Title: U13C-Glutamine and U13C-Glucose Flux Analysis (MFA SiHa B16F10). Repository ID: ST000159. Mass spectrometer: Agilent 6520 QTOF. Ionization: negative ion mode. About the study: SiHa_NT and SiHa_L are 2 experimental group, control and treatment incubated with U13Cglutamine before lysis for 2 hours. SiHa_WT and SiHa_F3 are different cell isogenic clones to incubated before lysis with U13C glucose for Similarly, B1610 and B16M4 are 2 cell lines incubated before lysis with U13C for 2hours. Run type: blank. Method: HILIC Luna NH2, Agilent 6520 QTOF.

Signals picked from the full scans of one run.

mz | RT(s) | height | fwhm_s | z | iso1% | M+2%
121.029 | 90 | 1.1e3 | 30 | - | - | -
270.878 | 91 | 1.1e3 | 32 | - | - | -
171.138 | 91 | 9.4e2 | 52 | - | - | -
388.814 | 92 | 8.6e2 | 76 | - | - | -
352.854 | 93 | 9.3e2 | 18 | - | - | -
691.975 | 93 | 8.4e2 | 45 | - | - | -
318.151 | 93 | 7.4e2 | 7 | - | - | -
332.270 | 94 | 1.3e3 | 32 | - | - | -
253.017 | 94 | 1.2e3 | 16 | - | - | -
209.067 | 95 | 1.0e3 | 71 | - | - | -
234.925 | 95 | 9.8e2 | 11 | - | - | -
272.103 | 96 | 1.1e3 | 20 | - | - | -
409.240 | 96 | 1.0e3 | 31 | - | - | -
356.994 | 96 | 8.4e2 | 18 | - | - | -
270.883 | 97 | 7.8e2 | 14 | - | - | -
199.167 | 97 | 7.6e2 | 15 | - | - | -
396.860 | 98 | 1.0e3 | 10 | - | - | -
304.059 | 98 | 7.9e2 | 14 | - | - | -
635.207 | 99 | 1.1e3 | 86 | - | - | -
225.078 | 99 | 7.8e2 | 18 | - | - | -
286.100 | 101 | 1.0e3 | 24 | - | - | -
192.905 | 101 | 1.0e3 | 24 | - | - | -
418.078 | 102 | 9.6e2 | 9 | - | - | -
367.244 | 103 | 1.5e3 | 18 | 1 | 30 | 41
600.234 | 103 | 9.3e2 | 64 | - | - | -
329.095 | 103 | 8.4e2 | 16 | - | - | -
940.001 | 104 | 7.9e2 | 42 | - | - | -
396.866 | 105 | 8.4e2 | 7 | - | - | -
389.308 | 106 | 1.5e3 | 48 | - | - | -
261.058 | 106 | 1.1e3 | 97 | - | - | -
192.901 | 106 | 7.6e2 | 12 | - | - | -
286.103 | 108 | 9.8e2 | 10 | - | - | -
353.134 | 108 | 8.0e2 | 9 | - | - | -
416.261 | 111 | 1.0e3 | 6 | - | - | -
327.020 | 112 | 1.2e3 | 7 | - | - | -
61.989 | 112 | 1.2e3 | 9 | - | - | -
277.120 | 113 | 1.3e3 | 11 | - | - | -
122.967 | 113 | 1.1e3 | 11 | - | - | -
329.093 | 113 | 9.4e2 | 26 | - | - | -
373.124 | 113 | 8.3e2 | 9 | - | - | -
291.102 | 114 | 1.7e3 | 19 | - | - | -
432.261 | 114 | 1.6e3 | 33 | - | - | -
388.135 | 114 | 1.3e3 | 15 | - | - | -
347.096 | 114 | 1.0e3 | 15 | - | - | -
312.989 | 114 | 1.0e3 | 9 | - | - | -
150.935 | 114 | 1.0e3 | 12 | - | - | -
138.942 | 114 | 9.4e2 | 30 | - | - | -
221.054 | 114 | 7.8e2 | 17 | - | - | -
489.281 | 115 | 1.2e3 | 8 | - | - | -
220.064 | 115 | 1.1e3 | 23 | - | - | -
457.282 | 115 | 7.8e2 | 9 | - | - | -
423.099 | 115 | 7.8e2 | 15 | - | - | -
215.034 | 115 | 7.6e2 | 12 | - | - | -
318.149 | 116 | 1.8e3 | 17 | - | - | -
304.062 | 116 | 1.6e3 | 23 | - | - | -
331.106 | 116 | 1.5e3 | 13 | - | - | -
288.065 | 116 | 1.2e3 | 8 | - | - | -
175.162 | 116 | 1.0e3 | 80 | - | - | -
176.929 | 116 | 1.0e3 | 64 | - | - | -
625.341 | 116 | 8.7e2 | 8 | - | - | -
261.125 | 116 | 8.3e2 | 15 | - | - | -
332.096 | 116 | 8.2e2 | 6 | - | - | -
290.065 | 116 | 8.2e2 | 17 | - | - | -
196.993 | 116 | 7.4e2 | 9 | - | - | -
285.046 | 117 | 1.4e3 | 55 | - | - | -
234.922 | 117 | 1.4e3 | 20 | - | - | -
475.290 | 117 | 1.4e3 | 13 | - | - | -
202.055 | 117 | 1.3e3 | 15 | - | - | -
448.264 | 117 | 1.3e3 | 12 | - | - | -
461.283 | 117 | 1.3e3 | 10 | - | - | -
263.006 | 117 | 9.1e2 | 15 | - | - | -
319.146 | 117 | 8.8e2 | 9 | - | - | -
233.924 | 118 | 1.4e3 | 19 | - | - | -
304.169 | 118 | 1.1e3 | 39 | - | - | -
446.253 | 118 | 7.7e2 | 14 | - | - | -
491.283 | 118 | 7.7e2 | 10 | - | - | -
422.113 | 118 | 7.4e2 | 11 | - | - | -
447.267 | 119 | 1.5e3 | 11 | - | - | -
334.144 | 119 | 1.5e3 | 24 | - | - | -
353.140 | 119 | 1.0e3 | 19 | - | - | -
288.069 | 119 | 9.6e2 | 12 | - | - | -
641.337 | 119 | 8.6e2 | 12 | - | - | -
263.107 | 119 | 8.6e2 | 17 | - | - | -
390.254 | 119 | 7.6e2 | 5 | - | - | -
232.062 | 119 | 7.6e2 | 10 | - | - | -
491.275 | 119 | 7.5e2 | 15 | - | - | -
350.110 | 119 | 7.4e2 | 21 | - | - | -
258.924 | 120 | 8.9e2 | 7 | - | - | -
387.204 | 120 | 7.8e2 | 12 | - | - | -
477.278 | 121 | 9.5e2 | 14 | - | - | -
312.985 | 121 | 9.1e2 | 15 | - | - | -
310.902 | 121 | 8.8e2 | 39 | - | - | -
234.925 | 121 | 8.2e2 | 18 | - | - | -
430.243 | 121 | 7.6e2 | 20 | - | - | -
261.129 | 122 | 1.3e3 | 5 | - | - | -
395.191 | 122 | 1.1e3 | 11 | - | - | -
211.080 | 122 | 1.1e3 | 9 | - | - | -
235.113 | 122 | 9.1e2 | 26 | - | - | -
421.217 | 122 | 8.5e2 | 11 | - | - | -
449.276 | 123 | 1.3e3 | 14 | - | - | -
98.952 | 123 | 1.2e3 | 89 | - | - | -
529.247 | 123 | 1.1e3 | 8 | - | - | -
471.212 | 123 | 1.0e3 | 6 | - | - | -
448.256 | 123 | 9.7e2 | 9 | - | - | -
176.931 | 123 | 9.1e2 | 8 | - | - | -
645.340 | 123 | 8.6e2 | 8 | - | - | -
613.297 | 123 | 8.6e2 | 19 | - | - | -
531.264 | 123 | 8.5e2 | 9 | - | - | -
397.172 | 123 | 7.9e2 | 8 | - | - | -
411.188 | 123 | 7.4e2 | 8 | - | - | -
361.189 | 124 | 1.7e3 | 38 | - | - | -
473.264 | 124 | 1.3e3 | 6 | - | - | -
643.356 | 124 | 9.4e2 | 9 | - | - | -
575.265 | 124 | 9.2e2 | 5 | - | - | -
659.345 | 124 | 8.8e2 | 4 | - | - | -
569.282 | 124 | 8.8e2 | 20 | - | - | -
509.272 | 124 | 8.3e2 | 15 | - | - | -
173.077 | 124 | 7.8e2 | 19 | - | - | -
617.326 | 125 | 1.1e3 | 15 | - | - | -
613.312 | 125 | 8.7e2 | 12 | - | - | -
691.352 | 125 | 7.9e2 | 13 | - | - | -
227.202 | 125 | 7.8e2 | 17 | - | - | -
259.113 | 125 | 7.6e2 | 15 | - | - | -
415.172 | 126 | 1.1e3 | 11 | - | - | -
437.228 | 126 | 9.3e2 | 7 | - | - | -
143.109 | 126 | 8.2e2 | 10 | - | - | -
675.350 | 126 | 7.6e2 | 6 | - | - | -
318.152 | 127 | 1.0e3 | 11 | - | - | -
585.282 | 127 | 9.5e2 | 9 | - | - | -
306.072 | 127 | 8.6e2 | 6 | - | - | -
535.296 | 127 | 8.4e2 | 14 | - | - | -
605.302 | 127 | 7.7e2 | 19 | - | - | -
150.938 | 128 | 1.2e3 | 11 | - | - | -
277.122 | 128 | 1.1e3 | 18 | - | - | -
661.337 | 128 | 1.0e3 | 8 | - | - | -
448.261 | 128 | 1.0e3 | 16 | - | - | -
259.117 | 128 | 9.1e2 | 5 | - | - | -
619.299 | 128 | 8.2e2 | 14 | - | - | -
397.180 | 128 | 8.0e2 | 7 | - | - | -
196.995 | 128 | 7.9e2 | 13 | - | - | -
453.224 | 129 | 1.4e3 | 13 | - | - | -
404.230 | 129 | 1.3e3 | 27 | - | - | -
579.266 | 129 | 1.1e3 | 8 | - | - | -
457.290 | 129 | 1.1e3 | 16 | - | - | -
657.319 | 129 | 8.5e2 | 12 | - | - | -
631.321 | 129 | 8.5e2 | 15 | - | - | -
533.285 | 129 | 8.0e2 | 6 | - | - | -
192.070 | 130 | 1.7e3 | 40 | - | - | -
501.223 | 130 | 1.3e3 | 16 | - | - | -
517.214 | 130 | 1.1e3 | 6 | - | - | -
515.257 | 130 | 9.8e2 | 13 | - | - | -
573.273 | 130 | 9.2e2 | 8 | - | - | -
609.330 | 130 | 8.4e2 | 25 | - | - | -
545.251 | 131 | 1.3e3 | 19 | - | - | -
531.257 | 131 | 1.2e3 | 17 | - | - | -
523.271 | 131 | 1.1e3 | 22 | - | - | -
549.284 | 131 | 9.2e2 | 20 | - | - | -
641.314 | 131 | 7.5e2 | 13 | - | - | -
443.167 | 132 | 1.7e3 | 19 | - | - | -
475.283 | 132 | 1.4e3 | 11 | - | - | -
261.129 | 132 | 1.3e3 | 17 | - | - | -
233.050 | 132 | 1.2e3 | 8 | - | - | -
583.301 | 132 | 1.1e3 | 16 | - | - | -
547.261 | 132 | 1.0e3 | 10 | - | - | -
417.078 | 132 | 9.2e2 | 7 | - | - | -
521.260 | 132 | 9.1e2 | 11 | - | - | -
581.315 | 132 | 8.8e2 | 19 | - | - | -
559.270 | 132 | 8.6e2 | 11 | - | - | -
571.285 | 132 | 8.0e2 | 10 | - | - | -
399.176 | 132 | 7.7e2 | 14 | - | - | -
601.287 | 133 | 1.4e3 | 8 | - | - | -
409.206 | 133 | 1.3e3 | 20 | - | - | -
557.266 | 133 | 9.5e2 | 28 | - | - | -
454.236 | 133 | 7.9e2 | 14 | - | - | -
447.258 | 134 | 1.6e3 | 18 | - | - | -
539.278 | 134 | 1.4e3 | 20 | - | - | -
473.265 | 134 | 1.4e3 | 15 | - | - | -
419.209 | 134 | 1.2e3 | 12 | - | - | -
427.190 | 134 | 1.1e3 | 14 | - | - | -
477.268 | 134 | 1.1e3 | 12 | - | - | -
334.150 | 134 | 1.1e3 | 17 | - | - | -
577.264 | 134 | 8.9e2 | 15 | - | - | -
414.242 | 134 | 8.4e2 | 9 | - | - | -
697.361 | 134 | 8.3e2 | 14 | - | - | -
423.219 | 134 | 8.2e2 | 6 | - | - | -
335.168 | 134 | 8.0e2 | 5 | - | - | -
525.258 | 135 | 1.1e3 | 10 | - | - | -
467.238 | 135 | 1.0e3 | 20 | - | - | -
585.297 | 135 | 1.0e3 | 24 | - | - | -
99.044 | 135 | 9.9e2 | 27 | - | - | -
217.102 | 135 | 8.6e2 | 19 | - | - | -
597.305 | 135 | 8.3e2 | 4 | - | - | -
469.237 | 136 | 1.5e3 | 29 | - | - | -
543.271 | 136 | 1.3e3 | 11 | - | - | -
415.203 | 136 | 1.2e3 | 11 | - | - | -
517.229 | 136 | 1.0e3 | 8 | - | - | -
470.242 | 136 | 8.9e2 | 12 | - | - | -
137.936 | 136 | 8.8e2 | 28 | - | - | -
699.377 | 136 | 7.8e2 | 10 | - | - | -
403.198 | 137 | 9.8e2 | 7 | - | - | -
